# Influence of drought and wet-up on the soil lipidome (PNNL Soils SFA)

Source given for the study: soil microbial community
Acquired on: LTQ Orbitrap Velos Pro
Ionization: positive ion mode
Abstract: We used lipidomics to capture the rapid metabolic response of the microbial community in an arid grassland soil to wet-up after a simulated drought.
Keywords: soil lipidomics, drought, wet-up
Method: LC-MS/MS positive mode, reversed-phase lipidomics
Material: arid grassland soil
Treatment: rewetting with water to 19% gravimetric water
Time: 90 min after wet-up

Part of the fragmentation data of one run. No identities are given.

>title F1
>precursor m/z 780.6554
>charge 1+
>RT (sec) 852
|m/z|Relative intensity (%)|
|-----|-----|
|245.193|5|
|358.362|3|
|521.504|5|
|660.377|2|
|693.501|88|
|706.688|2|
|711.541|3|
|717.183|3|
|720.781|3|
|721.928|3|
|722.564|5|
|734.572|4|
|735.495|2|
|744.556|13|
|745.645|3|
|748.628|7|
|752.596|3|
|762.620|100|
|763.522|8|
END

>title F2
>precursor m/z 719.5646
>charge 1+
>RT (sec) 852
|m/z|Relative intensity (%)|
|-----|-----|
|227.121|2|
|245.147|10|
|358.243|7|
|475.425|8|
|493.393|3|
|578.574|3|
|588.529|13|
|606.455|100|
|691.510|4|
|700.575|3|
|701.524|12|
|719.562|6|
END

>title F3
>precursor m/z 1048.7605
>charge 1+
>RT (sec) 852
|m/z|Relative intensity (%)|
|-----|-----|
|558.461|6|
|591.455|3|
|609.426|37|
|627.430|100|
|645.525|3|
|899.722|3|
|917.755|6|
|1030.821|33|
|1031.844|2|
END

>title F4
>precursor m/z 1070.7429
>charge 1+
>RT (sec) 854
|m/z|Relative intensity (%)|
|-----|-----|
|592.542|6|
|606.486|3|
|625.390|3|
|643.404|41|
|657.413|13|
|661.406|100|
|675.404|31|
|679.376|3|
|887.721|3|
|905.674|5|
|957.832|3|
|1034.736|2|
|1052.752|38|
|1053.773|6|
END

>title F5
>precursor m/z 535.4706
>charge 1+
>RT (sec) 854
|m/z|Relative intensity (%)|
|-----|-----|
|121.135|3|
|123.051|4|
|135.089|4|
|137.041|4|
|219.120|5|
|225.185|3|
|237.156|24|
|293.173|6|
|341.193|8|
|343.173|9|
|399.208|14|
|409.414|3|
|411.185|14|
|449.345|3|
|461.417|6|
|465.351|6|
|466.460|5|
|467.288|100|
|479.350|5|
|499.464|5|
|517.436|36|
|518.460|3|
END

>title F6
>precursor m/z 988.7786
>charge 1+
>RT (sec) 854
|m/z|Relative intensity (%)|
|-----|-----|
|143.070|2|
|988.777|100|
END

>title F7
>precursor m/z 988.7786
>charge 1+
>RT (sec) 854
|m/z|Relative intensity (%)|
|-----|-----|
|952.719|18|
|969.860|18|
|970.782|100|
|971.765|29|
END

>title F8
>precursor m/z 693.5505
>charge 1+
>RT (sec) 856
|m/z|Relative intensity (%)|
|-----|-----|
|227.128|3|
|245.123|16|
|358.248|10|
|449.377|8|
|467.365|3|
|562.490|16|
|579.826|10|
|580.529|100|
|594.534|2|
|665.573|3|
|675.524|6|
END

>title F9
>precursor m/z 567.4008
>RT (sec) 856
|m/z|Relative intensity (%)|
|-----|-----|
|223.065|7|
|261.208|9|
|295.073|26|
|300.983|16|
|307.092|10|
|345.168|5|
|363.195|47|
|427.302|68|
|431.297|6|
|441.320|10|
|443.284|7|
|475.557|6|
|481.347|9|
|483.358|6|
|497.374|7|
|498.513|17|
|499.362|94|
|511.348|24|
|531.443|9|
|535.427|6|
|548.502|32|
|549.423|100|
END

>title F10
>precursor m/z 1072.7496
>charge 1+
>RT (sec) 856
|m/z|Relative intensity (%)|
|-----|-----|
|592.511|4|
|593.508|6|
|594.405|2|
|626.445|3|
|627.466|3|
|643.391|20|
|644.449|45|
|645.460|32|
|658.539|4|
|659.469|2|
|661.430|45|
|662.482|100|
|663.458|81|
|675.553|4|
|676.440|10|
|677.453|11|
|680.471|3|
|907.731|3|
|1036.844|6|
|1040.597|3|
|1054.785|71|
|1055.810|4|
END

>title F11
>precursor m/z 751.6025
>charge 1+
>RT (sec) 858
|m/z|Relative intensity (%)|
|-----|-----|
|455.338|3|
|514.476|3|
|547.318|2|
|571.636|3|
|589.573|2|
|627.548|2|
|665.463|3|
|675.703|3|
|683.470|5|
|687.495|2|
|691.588|4|
|693.498|29|
|705.593|5|
|706.662|9|
|715.624|15|
|716.648|4|
|719.566|6|
|723.688|4|
|732.829|21|
|733.619|100|
|734.588|9|
END

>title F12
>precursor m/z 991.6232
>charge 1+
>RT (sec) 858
|m/z|Relative intensity (%)|
|-----|-----|
|283.089|9|
|311.075|17|
|424.236|19|
|479.436|12|
|495.295|7|
|497.507|7|
|507.387|5|
|513.302|100|
|642.466|30|
|660.464|22|
|681.625|4|
|789.505|30|
|807.518|32|
|828.661|4|
|902.579|30|
|920.601|84|
|921.415|4|
|946.758|4|
|955.919|4|
|963.709|61|
|973.014|13|
|973.785|58|
END

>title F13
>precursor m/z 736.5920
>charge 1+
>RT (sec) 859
|m/z|Relative intensity (%)|
|-----|-----|
|109.101|4|
|116.070|10|
|184.073|6|
|206.166|2|
|208.082|2|
|236.148|3|
|265.253|2|
|380.315|67|
|381.319|14|
|398.328|2|
|439.389|17|
|440.391|3|
|474.377|6|
|475.376|4|
|498.378|9|
|634.410|7|
|663.449|4|
|689.464|4|
|690.471|100|
|717.546|4|
|718.536|10|
|718.642|2|
END

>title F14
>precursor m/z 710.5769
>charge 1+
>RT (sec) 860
|m/z|Relative intensity (%)|
|-----|-----|
|516.529|5|
|674.612|9|
|691.879|13|
|692.608|100|
|693.526|7|
|710.571|17|
END

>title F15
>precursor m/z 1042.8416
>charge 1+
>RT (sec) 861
|m/z|Relative intensity (%)|
|-----|-----|
|628.461|2|
|654.738|3|
|696.847|5|
|773.049|2|
|828.756|5|
|890.774|2|
|896.960|3|
|906.702|3|
|910.837|2|
|942.962|2|
|960.517|2|
|974.659|2|
|981.021|2|
|999.022|3|
|1006.896|2|
|1010.734|6|
|1011.941|2|
|1013.883|2|
|1014.832|2|
|1024.803|55|
|1025.691|14|
|1042.849|100|
END

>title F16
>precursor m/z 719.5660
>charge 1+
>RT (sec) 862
|m/z|Relative intensity (%)|
|-----|-----|
|227.097|3|
|245.123|14|
|358.225|9|
|475.370|10|
|493.354|3|
|578.491|2|
|588.456|14|
|606.461|100|
|607.067|3|
|691.686|3|
|701.570|9|
END

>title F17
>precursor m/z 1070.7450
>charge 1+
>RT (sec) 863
|m/z|Relative intensity (%)|
|-----|-----|
|187.143|8|
|215.139|7|
|296.197|11|
|330.181|6|
|382.368|11|
|383.230|6|
|410.361|9|
|447.259|8|
|461.372|5|
|479.383|27|
|497.394|9|
|526.302|7|
|530.293|7|
|546.468|5|
|564.472|26|
|592.467|9|
|615.384|7|
|625.368|19|
|643.382|23|
|774.564|5|
|957.658|7|
|1070.736|100|
END

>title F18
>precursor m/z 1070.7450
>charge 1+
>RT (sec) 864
|m/z|Relative intensity (%)|
|-----|-----|
|592.417|7|
|625.422|3|
|643.429|43|
|647.425|7|
|657.477|3|
|661.422|100|
|675.452|4|
|679.519|3|
|792.605|2|
|905.847|4|
|1042.833|2|
|1052.776|37|
END

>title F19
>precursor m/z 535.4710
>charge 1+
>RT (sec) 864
|m/z|Relative intensity (%)|
|-----|-----|
|135.088|2|
|137.109|3|
|207.178|3|
|219.248|5|
|237.146|15|
|277.059|2|
|285.186|5|
|293.262|3|
|299.193|39|
|341.185|10|
|343.155|11|
|399.208|13|
|411.183|13|
|449.325|2|
|461.515|5|
|465.310|7|
|467.301|100|
|479.310|4|
|499.407|4|
|516.598|3|
|517.421|38|
|518.547|3|
END

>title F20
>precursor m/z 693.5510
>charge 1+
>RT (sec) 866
|m/z|Relative intensity (%)|
|-----|-----|
|227.149|3|
|231.139|3|
|245.143|16|
|344.208|2|
|358.239|12|
|449.368|10|
|463.387|3|
|467.352|2|
|562.500|19|
|580.432|100|
|581.092|3|
|665.617|3|
|674.772|3|
|675.601|10|
END

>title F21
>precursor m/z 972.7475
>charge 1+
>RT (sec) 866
|m/z|Relative intensity (%)|
|-----|-----|
|101.059|1|
|972.747|100|
END

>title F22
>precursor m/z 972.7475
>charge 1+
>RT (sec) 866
|m/z|Relative intensity (%)|
|-----|-----|
|954.050|29|
|954.888|100|
|955.917|22|
END

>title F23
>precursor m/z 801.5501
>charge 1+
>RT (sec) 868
|m/z|Relative intensity (%)|
|-----|-----|
|184.073|100|
|185.077|12|
|456.366|2|
|474.377|5|
|475.379|5|
|544.418|3|
|545.422|4|
|562.429|8|
|563.434|16|
|765.651|2|
|783.659|13|
END

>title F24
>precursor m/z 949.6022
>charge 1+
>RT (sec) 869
|m/z|Relative intensity (%)|
|-----|-----|
|132.102|3|
|525.249|7|
|553.280|3|
|597.270|13|
|598.277|6|
|611.285|2|
|625.301|3|
|626.309|2|
|627.316|11|
|639.280|10|
|670.298|33|
|671.307|100|
|672.314|5|
|875.566|5|
|876.573|2|
|905.611|3|
|949.602|47|
END

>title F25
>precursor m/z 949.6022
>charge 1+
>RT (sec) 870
|m/z|Relative intensity (%)|
|-----|-----|
|597.416|3|
|670.705|17|
|671.404|100|
|672.374|12|
|875.655|15|
|876.654|3|
|889.711|2|
|905.694|3|
|931.734|3|
END

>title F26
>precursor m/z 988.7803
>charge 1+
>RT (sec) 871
|m/z|Relative intensity (%)|
|-----|-----|
|698.655|100|
|699.657|37|
|970.082|5|
|970.883|13|
END

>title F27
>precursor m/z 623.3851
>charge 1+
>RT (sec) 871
|m/z|Relative intensity (%)|
|-----|-----|
|399.135|10|
|455.197|64|
|511.260|100|
|567.322|21|
END

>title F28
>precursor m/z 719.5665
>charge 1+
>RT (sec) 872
|m/z|Relative intensity (%)|
|-----|-----|
|227.167|3|
|245.149|16|
|358.319|11|
|475.427|12|
|493.446|3|
|578.597|3|
|588.539|18|
|605.953|13|
|606.590|100|
|683.653|3|
|691.739|4|
|700.658|6|
|701.640|31|
|702.579|2|
END

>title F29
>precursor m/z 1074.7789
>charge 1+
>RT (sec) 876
|m/z|Relative intensity (%)|
|-----|-----|
|622.627|13|
|654.663|100|
|655.440|3|
|718.668|3|
|732.666|3|
|750.668|10|
|768.679|5|
|770.680|2|
|786.701|10|
|928.750|4|
|942.854|24|
|970.853|2|
|984.867|3|
|1038.837|12|
|1042.809|6|
|1056.817|14|
END

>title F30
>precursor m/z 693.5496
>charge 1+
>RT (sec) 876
|m/z|Relative intensity (%)|
|-----|-----|
|227.179|3|
|245.150|16|
|358.366|12|
|449.401|11|
|463.525|2|
|467.449|2|
|552.578|2|
|562.518|17|
|580.489|100|
|594.535|6|
|635.534|2|
|637.504|2|
|657.628|4|
|665.638|3|
|674.735|12|
|675.647|40|
|676.670|3|
END

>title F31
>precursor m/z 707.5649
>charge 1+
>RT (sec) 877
|m/z|Relative intensity (%)|
|-----|-----|
|95.085|2|
|109.101|2|
|121.101|2|
|132.102|8|
|164.093|7|
|199.180|33|
|200.164|5|
|227.175|14|
|245.186|34|
|350.305|7|
|368.316|4|
|369.097|3|
|435.394|100|
|463.388|99|
|480.415|3|
|481.398|7|
|548.479|3|
|689.599|3|
END

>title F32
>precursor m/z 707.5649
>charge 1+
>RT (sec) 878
|m/z|Relative intensity (%)|
|-----|-----|
|227.183|2|
|245.136|11|
|358.208|8|
|463.397|8|
|481.434|3|
|566.502|2|
|576.504|13|
|594.439|100|
|639.375|2|
|671.572|2|
|679.599|4|
|688.772|6|
|689.592|19|
END

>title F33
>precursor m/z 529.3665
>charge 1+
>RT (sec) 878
|m/z|Relative intensity (%)|
|-----|-----|
|231.142|6|
|243.135|10|
|285.207|20|
|299.178|5|
|327.244|12|
|341.186|4|
|353.174|6|
|367.235|7|
|379.288|10|
|393.259|6|
|407.313|6|
|419.326|4|
|433.299|4|
|469.472|7|
|473.345|13|
|483.435|5|
|487.367|27|
|493.518|7|
|501.433|22|
|510.576|20|
|511.444|100|
|512.369|5|
END

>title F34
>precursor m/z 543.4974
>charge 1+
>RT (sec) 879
|m/z|Relative intensity (%)|
|-----|-----|
|405.293|3|
|459.357|3|
|487.338|6|
|497.459|4|
|501.397|3|
|507.506|96|
|515.488|3|
|524.806|11|
|525.498|100|
|526.313|5|
END

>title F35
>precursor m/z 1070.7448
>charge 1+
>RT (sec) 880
|m/z|Relative intensity (%)|
|-----|-----|
|592.418|5|
|615.492|2|
|625.481|3|
|643.464|43|
|647.418|6|
|661.427|100|
|679.510|2|
|887.759|2|
|895.891|2|
|905.666|4|
|1052.780|37|
|1053.796|3|
END

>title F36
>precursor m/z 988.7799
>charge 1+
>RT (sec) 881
|m/z|Relative intensity (%)|
|-----|-----|
|698.604|100|
|699.616|42|
|952.813|10|
|956.626|8|
|970.816|67|
|971.852|15|
END

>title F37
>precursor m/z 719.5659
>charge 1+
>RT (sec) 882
|m/z|Relative intensity (%)|
|-----|-----|
|227.136|3|
|245.130|17|
|358.289|14|
|409.356|2|
|475.415|14|
|493.313|3|
|578.530|2|
|588.490|20|
|606.464|100|
|683.638|4|
|691.490|4|
|700.745|9|
|701.617|27|
|702.575|2|
END

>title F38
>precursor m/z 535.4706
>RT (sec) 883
|m/z|Relative intensity (%)|
|-----|-----|
|135.112|2|
|219.247|4|
|237.127|8|
|277.121|3|
|285.229|5|
|299.220|87|
|341.216|10|
|343.187|11|
|353.299|2|
|397.259|2|
|399.266|12|
|409.344|3|
|411.249|12|
|461.508|2|
|465.360|5|
|466.690|7|
|467.327|100|
|479.345|5|
|499.415|4|
|516.557|2|
|517.453|40|
|518.566|2|
END

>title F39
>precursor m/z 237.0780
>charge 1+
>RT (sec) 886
|m/z|Relative intensity (%)|
|-----|-----|
|73.002|3|
|83.103|2|
|104.082|4|
|105.139|5|
|113.122|3|
|132.068|3|
|133.068|3|
|153.062|5|
|165.160|5|
|175.098|7|
|179.041|3|
|181.162|7|
|183.168|15|
|191.201|25|
|193.068|4|
|195.083|50|
|201.075|14|
|205.030|5|
|207.105|5|
|209.124|12|
|218.234|6|
|219.103|100|
END

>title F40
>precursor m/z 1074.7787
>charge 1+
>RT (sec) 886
|m/z|Relative intensity (%)|
|-----|-----|
|622.597|11|
|654.596|100|
|655.396|3|
|718.594|2|
|732.597|2|
|750.618|10|
|768.744|5|
|770.797|3|
|786.691|11|
|928.731|4|
|942.722|21|
|984.780|3|
|1038.774|11|
|1042.773|5|
|1056.777|15|
|1074.776|16|
END

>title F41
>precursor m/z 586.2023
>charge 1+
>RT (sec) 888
|m/z|Relative intensity (%)|
|-----|-----|
|237.079|66|
|238.079|38|
|239.075|100|
|240.076|23|
|241.071|15|
|311.099|2|
|313.095|8|
|314.095|2|
|315.091|4|
END

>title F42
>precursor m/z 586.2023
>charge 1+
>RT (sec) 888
|m/z|Relative intensity (%)|
|-----|-----|
|237.056|7|
|238.063|6|
|239.069|15|
|240.054|5|
|241.038|3|
|313.171|2|
|373.187|2|
|375.077|3|
|535.268|3|
|536.420|13|
|537.193|100|
|567.556|4|
|568.563|5|
END

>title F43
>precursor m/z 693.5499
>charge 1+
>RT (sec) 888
|m/z|Relative intensity (%)|
|-----|-----|
|231.108|13|
|245.137|2|
|344.237|10|
|463.416|11|
|481.389|3|
|562.458|14|
|576.509|7|
|580.454|100|
|594.460|49|
|619.524|4|
|633.590|2|
|637.336|4|
|647.627|3|
|657.596|4|
|665.549|6|
|674.604|8|
|675.568|43|
|676.540|3|
END

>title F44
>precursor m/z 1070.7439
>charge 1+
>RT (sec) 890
|m/z|Relative intensity (%)|
|-----|-----|
|173.127|13|
|201.122|25|
|265.153|12|
|296.197|16|
|314.206|16|
|382.367|20|
|409.280|11|
|410.362|13|
|479.384|39|
|493.393|10|
|497.387|12|
|512.288|11|
|530.287|13|
|544.315|10|
|564.472|38|
|592.470|22|
|615.391|17|
|625.367|38|
|643.380|55|
|657.909|10|
|1011.650|78|
|1070.734|100|
END

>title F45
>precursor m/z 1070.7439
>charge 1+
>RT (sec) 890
|m/z|Relative intensity (%)|
|-----|-----|
|592.406|4|
|625.397|4|
|629.387|11|
|643.401|41|
|647.476|20|
|661.420|100|
|679.440|3|
|887.782|4|
|905.753|8|
|1011.823|8|
|1052.769|36|
|1053.691|3|
END

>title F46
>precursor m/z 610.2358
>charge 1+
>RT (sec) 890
|m/z|Relative intensity (%)|
|-----|-----|
|237.135|2|
|353.331|2|
|533.118|15|
|553.633|3|
|554.506|2|
|564.550|2|
|565.491|2|
|566.439|3|
|567.585|11|
|568.567|3|
|573.558|4|
|574.557|11|
|578.278|4|
|590.969|4|
|591.569|46|
|592.544|100|
|593.468|4|
END

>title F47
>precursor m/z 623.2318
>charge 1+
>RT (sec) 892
|m/z|Relative intensity (%)|
|-----|-----|
|339.388|4|
|345.220|5|
|363.355|3|
|364.318|3|
|381.350|7|
|399.329|5|
|411.387|5|
|429.398|3|
|497.580|3|
|511.162|5|
|555.455|10|
|563.449|3|
|565.317|21|
|567.315|22|
|577.434|3|
|587.615|10|
|591.572|4|
|595.575|5|
|603.893|3|
|604.677|30|
|605.556|100|
|606.977|3|
END

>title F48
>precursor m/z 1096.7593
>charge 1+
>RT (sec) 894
|m/z|Relative intensity (%)|
|-----|-----|
|592.531|4|
|625.468|5|
|643.445|46|
|661.437|100|
|662.360|2|
|679.535|3|
|931.785|3|
|1060.883|2|
|1078.814|29|
END

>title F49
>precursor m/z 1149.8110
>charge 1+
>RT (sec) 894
|m/z|Relative intensity (%)|
|-----|-----|
|558.415|4|
|559.431|3|
|609.429|5|
|627.508|13|
|628.499|15|
|700.241|4|
|857.807|5|
|863.746|4|
|871.463|5|
|1019.021|3|
|1075.938|3|
|1080.835|8|
|1081.791|9|
|1086.083|5|
|1089.899|3|
|1091.673|7|
|1105.724|6|
|1113.860|17|
|1114.565|4|
|1117.891|10|
|1120.038|3|
|1131.836|100|
END

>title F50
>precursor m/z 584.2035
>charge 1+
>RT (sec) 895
|m/z|Relative intensity (%)|
|-----|-----|
|237.079|100|
|238.079|32|
|239.076|55|
|311.097|5|
|312.098|2|
|313.095|6|
END

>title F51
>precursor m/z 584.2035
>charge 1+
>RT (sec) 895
|m/z|Relative intensity (%)|
|-----|-----|
|237.027|18|
|238.054|6|
|239.024|11|
|313.138|2|
|373.095|4|
|533.413|2|
|535.091|100|
END

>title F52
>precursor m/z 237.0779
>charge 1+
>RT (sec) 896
|m/z|Relative intensity (%)|
|-----|-----|
|99.119|8|
|132.879|3|
|137.106|8|
|153.005|14|
|162.083|4|
|173.066|9|
|189.159|3|
|195.042|50|
|201.108|7|
|206.945|7|
|219.083|100|
END

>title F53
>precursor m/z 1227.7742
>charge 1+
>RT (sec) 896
|m/z|Relative intensity (%)|
|-----|-----|
|536.224|9|
|692.481|8|
|698.466|2|
|713.464|13|
|826.582|53|
|839.060|5|
|839.680|15|
|850.642|5|
|861.518|5|
|951.679|9|
|952.751|72|
|989.617|2|
|1099.105|16|
|1099.808|100|
|1191.810|3|
|1192.851|2|
|1195.953|3|
|1209.817|24|
|1210.832|2|
END

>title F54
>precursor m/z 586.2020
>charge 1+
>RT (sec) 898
|m/z|Relative intensity (%)|
|-----|-----|
|237.079|69|
|238.079|39|
|239.075|100|
|240.076|22|
|241.072|16|
|312.095|2|
|313.095|8|
|314.096|3|
|315.094|3|
END

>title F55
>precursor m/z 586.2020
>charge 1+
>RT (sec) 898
|m/z|Relative intensity (%)|
|-----|-----|
|237.003|7|
|238.026|5|
|239.016|14|
|240.008|5|
|241.104|2|
|313.084|3|
|373.132|3|
|375.110|3|
|535.465|4|
|536.465|11|
|537.170|100|
|567.568|9|
|568.534|10|
END

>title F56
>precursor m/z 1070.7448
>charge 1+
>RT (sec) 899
|m/z|Relative intensity (%)|
|-----|-----|
|578.469|5|
|611.398|4|
|629.390|40|
|647.417|100|
|661.508|4|
|665.327|3|
|905.690|7|
|1052.743|29|
END

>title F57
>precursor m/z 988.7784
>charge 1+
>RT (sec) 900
|m/z|Relative intensity (%)|
|-----|-----|
|111.044|1|
|143.070|2|
|988.776|100|
END

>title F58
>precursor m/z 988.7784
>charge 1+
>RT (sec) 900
|m/z|Relative intensity (%)|
|-----|-----|
|970.932|100|
END

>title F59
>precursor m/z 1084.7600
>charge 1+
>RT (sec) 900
|m/z|Relative intensity (%)|
|-----|-----|
|549.457|3|
|592.404|4|
|625.312|3|
|643.397|20|
|647.507|4|
|657.508|21|
|658.482|3|
|661.423|100|
|662.489|3|
|671.542|7|
|675.497|36|
|689.516|17|
|705.651|2|
|919.852|5|
|1015.715|2|
|1016.676|4|
|1026.734|2|
|1040.817|5|
|1048.958|4|
|1052.260|3|
|1066.733|55|
|1067.382|2|
END

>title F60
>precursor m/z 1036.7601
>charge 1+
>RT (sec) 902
|m/z|Relative intensity (%)|
|-----|-----|
|558.459|5|
|591.450|4|
|609.460|37|
|627.447|100|
|645.507|3|
|887.835|4|
|905.819|7|
|1018.798|31|
|1019.747|2|
END

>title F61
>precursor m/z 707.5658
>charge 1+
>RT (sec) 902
|m/z|Relative intensity (%)|
|-----|-----|
|199.132|2|
|227.142|4|
|245.155|19|
|358.264|16|
|435.417|2|
|463.407|14|
|481.481|2|
|576.508|21|
|594.470|100|
|679.676|3|
|688.776|5|
|689.607|20|
END

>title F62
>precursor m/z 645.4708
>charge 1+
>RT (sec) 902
|m/z|Relative intensity (%)|
|-----|-----|
|144.957|13|
|176.987|100|
|251.048|10|
|364.293|3|
|381.335|8|
|451.413|3|
|571.518|5|
|577.292|4|
|589.414|7|
|603.601|3|
|609.606|5|
|617.583|2|
|626.758|10|
|627.551|58|
END

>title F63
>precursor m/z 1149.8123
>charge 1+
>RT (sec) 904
|m/z|Relative intensity (%)|
|-----|-----|
|571.284|5|
|609.274|6|
|627.531|6|
|628.446|10|
|644.795|5|
|680.434|7|
|709.711|6|
|715.205|6|
|737.642|6|
|752.491|6|
|813.359|5|
|844.426|5|
|871.592|5|
|891.586|8|
|907.795|5|
|1081.745|9|
|1088.816|5|
|1096.807|8|
|1105.800|8|
|1113.859|16|
|1121.216|7|
|1131.866|100|
END
